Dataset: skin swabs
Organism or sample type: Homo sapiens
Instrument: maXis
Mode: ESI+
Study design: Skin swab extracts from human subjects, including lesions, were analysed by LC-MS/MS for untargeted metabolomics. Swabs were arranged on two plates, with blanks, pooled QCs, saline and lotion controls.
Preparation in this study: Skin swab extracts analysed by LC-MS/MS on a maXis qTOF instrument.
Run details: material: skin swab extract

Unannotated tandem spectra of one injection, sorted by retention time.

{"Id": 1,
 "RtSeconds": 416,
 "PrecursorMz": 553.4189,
 "x": [87.0427,89.0592,117.0912,133.0861,177.1100,221.1387,239.1555,274.1791,283.1705,298.3498,327.2027,371.2280,372.2291,427.2157,527.4930,550.6268,551.3495,551.6307],
 "intensity": [305,354,371,2423,1099,684,300,315,318,992,745,10000,1177,457,362,5732,318,2922]}

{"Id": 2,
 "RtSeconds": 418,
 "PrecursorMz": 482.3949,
 "x": [87.0819,89.0586,127.1490,133.0860,147.0998,185.1906,221.1364,233.0463,250.1793,283.1750,284.1758,285.1795,416.1858,441.2349,465.3807,466.3862,479.7947],
 "intensity": [353,1168,356,1853,427,460,482,333,312,10000,1066,497,449,406,2412,556,305]}

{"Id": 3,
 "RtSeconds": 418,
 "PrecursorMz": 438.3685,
 "x": [121.1012,133.0866,177.1131,189.1623,205.1445,212.2410,219.1790,239.1481,240.1534,279.0789,309.1422,398.1793,416.1922,417.1887,419.3303,421.3535,422.3608],
 "intensity": [464,1029,331,336,402,360,409,10000,1219,381,395,599,1593,350,547,1992,352]}

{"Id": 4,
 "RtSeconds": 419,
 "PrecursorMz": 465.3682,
 "x": [89.0589,89.0767,103.0718,133.0845,165.1380,177.1161,189.1364,201.1638,205.0140,227.2065,236.1564,239.1545,273.2393,283.1759,284.1807,287.1601,296.0384,403.2255,405.0880,432.2526,445.2789,463.3403],
 "intensity": [1470,739,715,3318,707,2477,896,825,652,944,739,1171,692,10000,2100,762,1572,1203,739,755,794,755]}

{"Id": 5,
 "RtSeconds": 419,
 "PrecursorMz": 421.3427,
 "x": [89.0603,133.0838,137.9981,177.1177,181.1590,183.9445,195.1215,197.9686,219.1670,221.1467,222.8256,239.1494,239.1914,240.1490,241.1558,245.9274,295.1886,297.0387,338.0919,377.3249,380.7975,421.3476],
 "intensity": [1981,2316,374,804,564,463,1222,418,491,446,391,10000,591,1105,608,441,474,452,385,692,424,1083]}

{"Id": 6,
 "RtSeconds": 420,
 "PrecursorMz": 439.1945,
 "x": [219.1592,239.1504,277.0630,279.0825,280.0851,281.0940,287.1120,309.1306,315.1271,327.1010,342.1111,344.1250,396.1884,398.1755,399.1798,414.1980,416.1868,417.1906,418.1996,419.1852,421.3504,434.1962],
 "intensity": [317,562,407,536,499,335,346,785,335,321,458,415,454,1912,577,503,10000,4443,660,562,342,564]}

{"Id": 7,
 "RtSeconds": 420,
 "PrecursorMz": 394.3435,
 "x": [146.1061,172.8534,195.1234,196.1263,235.1739,245.8968,257.2211,258.2247,259.2305,262.0518,284.0886,285.1670,319.1025,333.3124,349.2124,353.2944,371.1786,377.3293,377.4092,378.1637],
 "intensity": [654,440,10000,1556,710,845,958,823,789,564,778,496,891,383,834,756,676,2515,1094,631]}

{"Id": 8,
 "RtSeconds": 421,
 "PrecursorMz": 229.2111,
 "x": [85.0975,89.0608,95.0828,101.0455,103.0756,111.0826,111.1434,117.0922,137.1297,145.1179,163.9432,181.1546,191.1777,211.2030,226.8616],
 "intensity": [4304,4399,2404,1993,10000,1076,1835,5221,1993,3196,2532,3132,5158,1740,1709]}

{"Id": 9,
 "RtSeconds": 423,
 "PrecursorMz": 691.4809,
 "x": [101.0214,165.0860,182.1217,201.1679,237.0800,259.1553,263.0644,281.1388,327.2386,389.2925,465.2199,495.2370,498.2789,525.2298,569.8756,633.9229,651.2921,658.9984,687.9484,688.4138,688.5433,689.4725],
 "intensity": [2393,2543,2820,2292,2645,2443,2266,2166,2192,2091,3300,2997,2292,2417,2266,2091,2393,2242,3450,2770,4357,10000]}

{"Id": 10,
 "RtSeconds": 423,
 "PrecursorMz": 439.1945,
 "x": [147.1053,171.1741,177.1664,195.1185,203.1762,204.1631,204.1828,205.0289,221.1414,228.1672,239.1470,245.0931,263.0592,311.1201,311.2735,416.1917,417.1937,421.3521,422.3554,423.3514,434.1972,436.7660],
 "intensity": [1376,1638,924,1418,977,966,924,935,977,1093,3235,966,977,1302,1145,6387,1313,10000,1660,1418,1628,1008]}

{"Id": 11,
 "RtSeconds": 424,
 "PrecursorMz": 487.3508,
 "x": [101.0582,133.0808,177.0033,182.0617,204.0763,217.0491,228.1679,257.2282,299.0942,345.2179,384.0074,389.1829,402.1824,405.9625,447.2611,448.1929,449.2050,468.2801,468.3795,468.6998,471.3505,485.1190],
 "intensity": [10000,5857,6500,6071,7218,7000,8361,6714,5929,5143,6071,5643,6500,6929,6786,5714,5429,9143,5643,6214,6000,8932]}

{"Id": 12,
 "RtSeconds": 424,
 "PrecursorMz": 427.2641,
 "x": [107.0710,133.0825,151.0963,152.0979,163.1161,170.9839,206.1650,207.1711,235.1932,248.1492,252.2312,255.2146,273.1533,281.1913,327.0223,339.2308,341.1242,347.3167,408.3430,409.3652,414.9179,425.3414],
 "intensity": [689,1122,2443,590,618,604,590,1051,582,668,604,625,710,689,724,824,646,10000,639,881,597,2394]}
